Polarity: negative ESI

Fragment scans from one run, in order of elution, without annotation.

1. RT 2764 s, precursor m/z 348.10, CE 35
{206.99, 100}
{208.02, 13}
{290.86, 30}
{291.90, 2}
{304.04, 94}
{305.02, 19}

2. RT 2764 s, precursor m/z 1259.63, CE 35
{847.58, 40}
{933.65, 47}
{954.03, 36}
{1015.06, 62}
{1039.38, 48}
{1040.03, 40}
{1077.43, 36}
{1150.62, 40}
{1164.91, 68}
{1171.80, 42}
{1210.44, 47}
{1212.36, 100}
{1214.47, 44}
{1220.44, 34}
{1226.43, 72}
{1233.82, 47}
{1240.83, 62}
{1241.48, 32}

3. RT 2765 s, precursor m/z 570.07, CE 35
{207.03, 24}
{220.92, 2}
{304.10, 14}
{305.19, 5}
{347.81, 100}
{348.93, 32}
{349.99, 6}
{432.79, 6}
{435.00, 4}
{500.70, 6}
{502.02, 4}
{502.85, 9}
{522.21, 3}
{523.88, 9}
{525.13, 38}
{526.26, 17}
{527.31, 2}

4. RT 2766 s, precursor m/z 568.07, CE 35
{207.03, 27}
{218.78, 6}
{304.07, 23}
{347.79, 100}
{348.98, 3}
{482.57, 2}
{483.43, 3}
{508.85, 3}
{510.79, 3}
{520.99, 3}
{521.98, 4}
{522.97, 3}
{525.14, 17}
{533.99, 6}

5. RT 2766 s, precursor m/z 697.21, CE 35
{206.89, 15}
{304.03, 34}
{348.02, 43}
{537.97, 39}
{593.10, 55}
{594.20, 25}
{599.36, 100}
{600.26, 40}
{618.98, 65}
{628.77, 26}
{629.64, 20}
{638.86, 24}
{640.04, 14}
{640.79, 39}
{649.65, 24}
{651.73, 33}
{653.08, 76}
{654.13, 15}

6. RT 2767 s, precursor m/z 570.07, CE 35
{207.03, 18}
{208.10, 6}
{209.07, 4}
{220.83, 2}
{304.02, 11}
{347.81, 100}
{348.81, 34}
{349.80, 9}
{432.69, 6}
{434.23, 5}
{480.29, 3}
{500.48, 12}
{502.78, 11}
{511.02, 3}
{522.64, 9}
{523.84, 7}
{525.10, 66}
{526.23, 17}

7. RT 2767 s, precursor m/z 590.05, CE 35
{207.01, 67}
{304.04, 86}
{305.05, 30}
{365.97, 6}
{370.03, 10}
{448.79, 100}
{449.81, 14}
{452.49, 7}
{496.78, 6}
{520.49, 28}
{521.16, 9}
{522.69, 87}
{531.80, 86}
{532.99, 23}
{541.67, 11}
{543.02, 20}
{546.99, 12}
{550.95, 6}

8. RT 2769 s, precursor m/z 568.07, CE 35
{207.08, 21}
{304.07, 20}
{347.91, 100}
{415.86, 2}
{432.78, 3}
{499.11, 4}
{501.05, 3}
{520.59, 3}
{521.50, 6}
{524.15, 5}
{525.12, 22}
{534.24, 4}
{550.11, 2}

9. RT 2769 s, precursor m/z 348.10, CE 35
{206.95, 100}
{208.02, 12}
{290.88, 29}
{291.99, 3}
{292.88, 2}
{304.02, 100}
{305.01, 22}

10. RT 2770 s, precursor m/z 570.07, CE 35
{207.01, 21}
{208.07, 3}
{218.91, 3}
{220.98, 4}
{303.91, 11}
{347.85, 100}
{348.93, 24}
{349.87, 6}
{432.92, 3}
{483.18, 3}
{500.79, 5}
{502.79, 10}
{510.74, 5}
{522.82, 11}
{523.81, 16}
{525.02, 80}
{526.20, 34}
{527.00, 3}

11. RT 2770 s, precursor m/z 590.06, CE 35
{207.01, 75}
{208.09, 8}
{303.98, 78}
{448.34, 8}
{448.95, 100}
{449.93, 19}
{462.78, 13}
{497.79, 12}
{520.22, 12}
{521.02, 19}
{522.50, 93}
{531.92, 68}
{533.04, 20}
{542.78, 17}
{543.70, 12}
{544.83, 38}
{546.98, 9}
{572.41, 6}

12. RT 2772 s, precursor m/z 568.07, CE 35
{206.93, 31}
{218.96, 4}
{304.02, 15}
{347.32, 21}
{347.93, 100}
{348.82, 4}
{463.94, 3}
{499.68, 5}
{500.61, 9}
{510.88, 2}
{521.40, 10}
{522.45, 7}
{525.20, 43}

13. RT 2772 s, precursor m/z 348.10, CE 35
{206.95, 100}
{208.02, 12}
{290.81, 25}
{291.95, 3}
{304.03, 94}
{305.01, 19}

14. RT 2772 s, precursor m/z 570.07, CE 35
{207.03, 12}
{220.90, 4}
{304.14, 14}
{347.81, 72}
{348.92, 20}
{349.95, 3}
{432.85, 2}
{434.73, 2}
{500.84, 6}
{501.79, 2}
{502.72, 4}
{511.14, 3}
{522.61, 4}
{523.78, 7}
{525.06, 100}
{526.10, 22}
{526.80, 4}
{538.17, 2}

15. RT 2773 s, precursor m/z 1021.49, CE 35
{975.20, 100}
{976.33, 15}

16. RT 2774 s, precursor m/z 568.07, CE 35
{207.03, 14}
{218.87, 4}
{304.16, 15}
{347.90, 100}
{431.86, 2}
{483.01, 2}
{498.78, 4}
{499.79, 5}
{508.97, 2}
{521.56, 8}
{522.67, 2}
{525.12, 44}
{535.25, 3}

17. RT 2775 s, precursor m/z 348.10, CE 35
{206.99, 99}
{208.02, 12}
{290.89, 27}
{291.97, 3}
{293.01, 2}
{304.00, 100}
{305.02, 21}

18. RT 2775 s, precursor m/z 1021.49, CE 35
{975.25, 100}
{976.33, 21}
{977.53, 8}

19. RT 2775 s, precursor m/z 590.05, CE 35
{207.03, 60}
{208.10, 7}
{218.92, 7}
{304.04, 100}
{348.98, 7}
{437.86, 9}
{448.90, 67}
{462.86, 11}
{521.90, 7}
{522.88, 81}
{531.87, 65}
{532.79, 17}
{533.42, 7}
{543.12, 22}
{544.32, 30}
{545.56, 14}
{546.74, 15}
{558.05, 9}

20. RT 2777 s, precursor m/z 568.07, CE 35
{206.95, 16}
{304.12, 15}
{347.84, 100}
{483.62, 3}
{508.84, 6}
{520.98, 3}
{521.90, 4}
{522.98, 4}
{525.17, 35}
{549.46, 3}

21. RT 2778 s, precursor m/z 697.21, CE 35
{207.17, 14}
{287.13, 14}
{304.11, 15}
{348.04, 100}
{460.28, 18}
{537.98, 40}
{541.09, 14}
{593.18, 58}
{599.34, 82}
{600.41, 44}
{619.05, 57}
{628.54, 16}
{640.72, 38}
{649.88, 29}
{650.88, 24}
{651.88, 30}
{653.03, 19}
{653.86, 21}

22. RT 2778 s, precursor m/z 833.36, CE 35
{343.32, 4}
{430.90, 3}
{589.97, 8}
{591.06, 5}
{599.27, 100}
{600.35, 23}
{609.73, 3}
{682.98, 5}
{686.22, 6}
{696.05, 3}
{726.45, 4}
{730.96, 6}
{757.88, 4}
{771.20, 3}
{785.38, 7}
{786.92, 20}
{787.90, 7}
{812.89, 4}

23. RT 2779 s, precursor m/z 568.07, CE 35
{206.99, 23}
{219.01, 3}
{304.15, 14}
{347.82, 100}
{348.89, 3}
{432.91, 3}
{484.56, 3}
{499.97, 2}
{500.94, 7}
{508.27, 4}
{521.20, 3}
{522.08, 2}
{523.06, 5}
{525.14, 34}
{539.96, 2}

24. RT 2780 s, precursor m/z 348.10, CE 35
{206.99, 100}
{208.01, 14}
{290.82, 29}
{291.91, 3}
{304.02, 99}
{305.02, 19}

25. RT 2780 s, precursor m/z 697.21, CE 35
{207.07, 26}
{304.04, 28}
{347.87, 72}
{537.83, 29}
{592.88, 82}
{594.04, 25}
{599.40, 100}
{600.48, 45}
{602.26, 16}
{619.00, 40}
{620.26, 15}
{629.94, 15}
{638.39, 20}
{640.79, 34}
{652.33, 29}
{653.18, 39}
{654.05, 15}
{678.73, 56}

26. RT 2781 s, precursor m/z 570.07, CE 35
{207.07, 20}
{208.09, 2}
{220.89, 3}
{304.07, 17}
{305.21, 2}
{347.79, 100}
{348.81, 29}
{349.94, 6}
{434.62, 2}
{460.13, 3}
{501.29, 3}
{502.86, 11}
{508.57, 2}
{510.95, 5}
{511.71, 3}
{523.70, 19}
{525.24, 86}
{526.34, 36}

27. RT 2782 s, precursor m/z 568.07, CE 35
{206.95, 18}
{218.94, 6}
{304.10, 13}
{347.77, 100}
{348.83, 6}
{416.53, 4}
{433.27, 3}
{500.77, 8}
{509.07, 3}
{520.99, 4}
{521.99, 6}
{525.29, 19}

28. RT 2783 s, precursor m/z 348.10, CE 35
{207.01, 100}
{208.13, 13}
{290.85, 28}
{291.83, 3}
{292.89, 3}
{304.02, 97}
{305.04, 16}
{306.02, 2}

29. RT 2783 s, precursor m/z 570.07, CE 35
{207.07, 21}
{208.03, 5}
{304.07, 10}
{305.05, 2}
{347.85, 100}
{348.85, 26}
{349.82, 10}
{416.78, 4}
{433.03, 3}
{467.00, 3}
{486.88, 3}
{500.65, 7}
{502.73, 13}
{522.51, 10}
{523.71, 16}
{525.16, 63}
{526.19, 26}
{551.23, 3}

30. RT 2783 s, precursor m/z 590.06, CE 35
{206.98, 82}
{304.13, 100}
{370.25, 8}
{436.39, 7}
{448.90, 87}
{449.86, 17}
{460.88, 7}
{520.91, 13}
{521.84, 14}
{522.84, 61}
{531.96, 75}
{542.76, 26}
{543.79, 11}
{544.82, 10}
{545.66, 12}
{546.69, 21}
{547.32, 9}
{571.15, 8}

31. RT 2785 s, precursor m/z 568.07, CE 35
{207.06, 24}
{218.98, 4}
{304.04, 19}
{347.84, 100}
{348.87, 5}
{407.29, 2}
{467.17, 4}
{499.10, 3}
{499.91, 3}
{500.96, 5}
{506.37, 3}
{508.51, 5}
{510.57, 3}
{521.65, 3}
{522.82, 2}
{525.16, 10}

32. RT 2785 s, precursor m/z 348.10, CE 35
{206.97, 100}
{207.99, 11}
{290.86, 26}
{291.91, 2}
{304.04, 96}
{305.13, 18}

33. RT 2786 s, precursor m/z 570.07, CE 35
{207.04, 17}
{207.96, 4}
{304.13, 19}
{305.10, 3}
{347.85, 100}
{348.84, 35}
{350.01, 11}
{379.44, 2}
{500.71, 6}
{501.98, 2}
{502.69, 7}
{510.70, 3}
{522.98, 5}
{523.89, 12}
{525.15, 29}
{526.35, 9}
{547.05, 5}
{551.33, 4}

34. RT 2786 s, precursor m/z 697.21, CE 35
{304.06, 21}
{347.90, 100}
{460.06, 22}
{537.90, 46}
{541.19, 33}
{575.04, 13}
{592.89, 78}
{594.07, 28}
{599.35, 99}
{600.55, 22}
{601.34, 41}
{618.89, 74}
{620.08, 34}
{640.70, 29}
{649.54, 17}
{650.61, 32}
{651.62, 21}
{653.00, 48}

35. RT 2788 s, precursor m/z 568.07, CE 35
{207.03, 24}
{304.11, 23}
{322.84, 3}
{347.86, 100}
{348.96, 6}
{415.01, 3}
{500.03, 4}
{500.90, 4}
{508.89, 2}
{521.12, 3}
{521.88, 5}
{525.18, 3}

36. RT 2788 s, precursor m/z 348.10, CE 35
{206.97, 99}
{207.98, 11}
{290.95, 27}
{291.92, 3}
{292.95, 4}
{304.01, 100}
{305.03, 18}

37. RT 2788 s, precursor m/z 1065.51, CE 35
{609.26, 29}
{610.32, 12}
{717.25, 9}
{753.29, 4}
{771.43, 27}
{772.42, 11}
{901.50, 5}
{903.24, 55}
{904.39, 29}
{905.69, 7}
{915.31, 10}
{916.36, 7}
{933.28, 100}
{934.37, 43}
{1017.82, 4}
{1020.19, 10}
{1047.16, 14}
{1048.49, 6}

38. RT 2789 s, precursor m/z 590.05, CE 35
{207.01, 84}
{208.02, 12}
{304.05, 100}
{305.13, 6}
{448.83, 93}
{449.81, 19}
{496.77, 7}
{504.75, 11}
{519.83, 11}
{522.20, 22}
{522.85, 65}
{531.87, 63}
{532.85, 39}
{541.34, 8}
{542.56, 35}
{543.48, 13}
{545.02, 7}
{567.06, 6}

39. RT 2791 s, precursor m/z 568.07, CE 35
{207.04, 19}
{218.98, 6}
{304.12, 11}
{347.79, 100}
{416.65, 2}
{470.91, 2}
{500.68, 6}
{506.96, 3}
{510.88, 2}
{521.82, 8}
{522.70, 2}
{523.36, 3}
{525.17, 3}
{549.58, 4}
{550.56, 3}

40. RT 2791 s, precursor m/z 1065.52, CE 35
{591.28, 7}
{609.23, 39}
{610.39, 5}
{717.36, 12}
{718.32, 3}
{771.29, 21}
{772.35, 7}
{885.56, 5}
{903.35, 51}
{904.37, 23}
{906.01, 3}
{915.38, 5}
{916.44, 6}
{933.30, 100}
{934.41, 46}
{1020.06, 5}
{1047.42, 8}
{1048.39, 7}

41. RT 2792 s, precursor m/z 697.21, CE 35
{207.07, 15}
{270.01, 15}
{347.90, 88}
{460.15, 15}
{537.85, 43}
{593.04, 53}
{593.76, 32}
{599.32, 100}
{600.33, 38}
{601.43, 17}
{619.07, 36}
{629.66, 17}
{638.90, 15}
{640.56, 69}
{649.67, 24}
{651.73, 40}
{652.94, 72}
{653.89, 32}

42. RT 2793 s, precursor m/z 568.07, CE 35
{206.94, 20}
{218.85, 3}
{304.03, 13}
{324.92, 3}
{347.92, 100}
{348.89, 7}
{461.15, 2}
{469.79, 2}
{492.11, 3}
{498.63, 4}
{499.96, 3}
{500.82, 8}
{506.26, 3}
{509.18, 3}
{520.53, 3}
{521.74, 9}
{522.86, 2}
{524.30, 2}

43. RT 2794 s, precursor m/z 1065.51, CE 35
{609.29, 29}
{610.39, 5}
{717.29, 8}
{718.33, 3}
{771.30, 23}
{772.32, 12}
{885.43, 5}
{903.29, 42}
{904.34, 22}
{905.85, 2}
{915.28, 17}
{916.05, 3}
{933.27, 100}
{934.39, 57}
{1018.99, 3}
{1046.79, 3}
{1047.46, 8}
{1048.47, 6}

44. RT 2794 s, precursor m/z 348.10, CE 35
{206.98, 100}
{208.00, 11}
{290.88, 26}
{291.96, 3}
{304.02, 99}
{304.98, 18}

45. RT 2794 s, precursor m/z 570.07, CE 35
{207.04, 19}
{220.89, 3}
{303.93, 9}
{343.39, 3}
{347.84, 100}
{348.93, 28}
{350.02, 14}
{409.32, 8}
{427.29, 3}
{433.01, 4}
{484.52, 3}
{500.84, 6}
{502.01, 8}
{502.79, 6}
{522.83, 12}
{523.79, 8}
{524.97, 8}
{526.26, 4}

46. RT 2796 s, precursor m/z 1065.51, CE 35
{591.24, 3}
{609.32, 28}
{610.32, 9}
{717.36, 7}
{753.64, 3}
{771.36, 22}
{772.22, 7}
{885.31, 5}
{903.32, 49}
{904.47, 23}
{905.52, 3}
{915.49, 11}
{916.44, 4}
{933.28, 100}
{934.30, 58}
{1019.75, 3}
{1047.25, 15}
{1048.35, 9}

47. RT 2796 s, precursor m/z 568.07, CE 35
{201.15, 2}
{207.06, 19}
{218.78, 5}
{304.12, 15}
{347.80, 100}
{348.86, 3}
{483.66, 2}
{499.61, 3}
{500.77, 4}
{508.65, 3}
{520.16, 2}
{521.84, 6}
{548.68, 2}
{550.61, 2}

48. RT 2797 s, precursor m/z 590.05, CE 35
{206.96, 86}
{208.16, 8}
{303.97, 100}
{304.84, 8}
{448.90, 82}
{449.99, 11}
{488.19, 8}
{497.71, 8}
{520.60, 17}
{521.93, 13}
{522.84, 69}
{532.01, 87}
{541.66, 25}
{542.50, 8}
{543.96, 14}
{544.97, 10}
{546.16, 8}
{571.03, 9}

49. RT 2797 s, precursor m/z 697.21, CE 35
{304.21, 16}
{347.92, 70}
{538.06, 19}
{541.22, 15}
{593.07, 86}
{599.35, 100}
{600.36, 26}
{619.23, 32}
{620.16, 19}
{638.62, 22}
{639.89, 16}
{640.80, 63}
{650.09, 21}
{651.13, 18}
{651.81, 20}
{652.98, 50}
{653.99, 21}
{679.76, 24}

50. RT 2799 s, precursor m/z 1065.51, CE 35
{591.28, 4}
{609.31, 39}
{610.32, 10}
{717.26, 9}
{718.27, 5}
{771.41, 17}
{772.38, 8}
{885.43, 5}
{886.29, 3}
{903.31, 53}
{904.40, 15}
{915.21, 6}
{916.29, 6}
{933.28, 100}
{934.45, 42}
{1020.73, 2}
{1047.40, 15}
{1048.45, 6}

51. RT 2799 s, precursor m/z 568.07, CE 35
{207.03, 22}
{218.68, 4}
{304.07, 22}
{324.94, 2}
{347.85, 100}
{348.99, 4}
{483.79, 3}
{500.38, 6}
{520.81, 6}
{521.99, 8}
{523.75, 2}
{524.42, 2}

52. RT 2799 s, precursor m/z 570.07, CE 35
{207.09, 27}
{207.85, 3}
{218.91, 3}
{304.11, 16}
{305.13, 4}
{347.78, 100}
{348.93, 32}
{350.05, 6}
{409.34, 4}
{500.69, 8}
{501.94, 7}
{502.89, 7}
{510.52, 3}
{522.91, 6}
{523.91, 18}
{524.99, 5}
{526.81, 5}
{527.41, 7}

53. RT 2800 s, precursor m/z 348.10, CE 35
{206.96, 98}
{207.99, 13}
{290.80, 30}
{291.90, 2}
{292.92, 3}
{303.98, 100}
{305.11, 20}

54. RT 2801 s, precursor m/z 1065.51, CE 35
{591.34, 4}
{609.25, 34}
{610.28, 11}
{717.37, 14}
{718.36, 3}
{771.34, 24}
{772.36, 8}
{885.35, 3}
{903.28, 42}
{904.44, 23}
{905.84, 4}
{915.23, 12}
{916.33, 3}
{933.31, 100}
{934.44, 48}
{1019.95, 4}
{1047.28, 9}
{1048.48, 7}

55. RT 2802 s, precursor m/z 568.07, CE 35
{206.99, 17}
{218.98, 3}
{304.12, 17}
{323.03, 2}
{324.85, 2}
{347.78, 100}
{348.98, 5}
{416.07, 2}
{499.89, 4}
{500.88, 6}
{510.89, 3}
{521.75, 7}
{522.76, 3}
{549.37, 3}

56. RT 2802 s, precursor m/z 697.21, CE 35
{207.02, 30}
{304.18, 25}
{347.86, 77}
{504.12, 12}
{538.00, 26}
{555.84, 18}
{583.09, 14}
{592.88, 50}
{594.00, 16}
{599.27, 100}
{600.48, 36}
{601.56, 20}
{618.96, 59}
{640.85, 42}
{651.54, 23}
{653.05, 52}
{654.03, 17}
{678.81, 18}

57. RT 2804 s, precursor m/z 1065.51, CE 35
{447.45, 3}
{591.44, 4}
{609.32, 31}
{610.35, 8}
{717.40, 7}
{771.32, 20}
{772.52, 8}
{885.35, 4}
{903.32, 43}
{904.31, 15}
{905.84, 3}
{915.45, 12}
{933.32, 100}
{934.34, 35}
{1019.91, 5}
{1021.02, 3}
{1047.40, 11}
{1048.38, 6}

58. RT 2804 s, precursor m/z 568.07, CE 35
{207.00, 22}
{218.86, 4}
{304.07, 20}
{325.06, 3}
{347.92, 100}
{348.97, 6}
{483.00, 2}
{498.73, 2}
{501.00, 5}
{510.74, 5}
{520.74, 2}
{521.75, 8}

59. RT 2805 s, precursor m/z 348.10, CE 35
{206.95, 100}
{208.06, 12}
{290.83, 30}
{291.95, 3}
{292.86, 3}
{304.01, 99}
{305.01, 18}

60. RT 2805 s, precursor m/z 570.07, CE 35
{207.00, 18}
{304.10, 18}
{305.14, 4}
{347.85, 100}
{348.95, 32}
{349.96, 5}
{432.84, 5}
{484.58, 3}
{485.62, 3}
{500.58, 3}
{502.15, 6}
{502.89, 5}
{510.92, 4}
{512.90, 4}
{522.88, 7}
{523.99, 9}
{524.95, 11}
{527.32, 5}
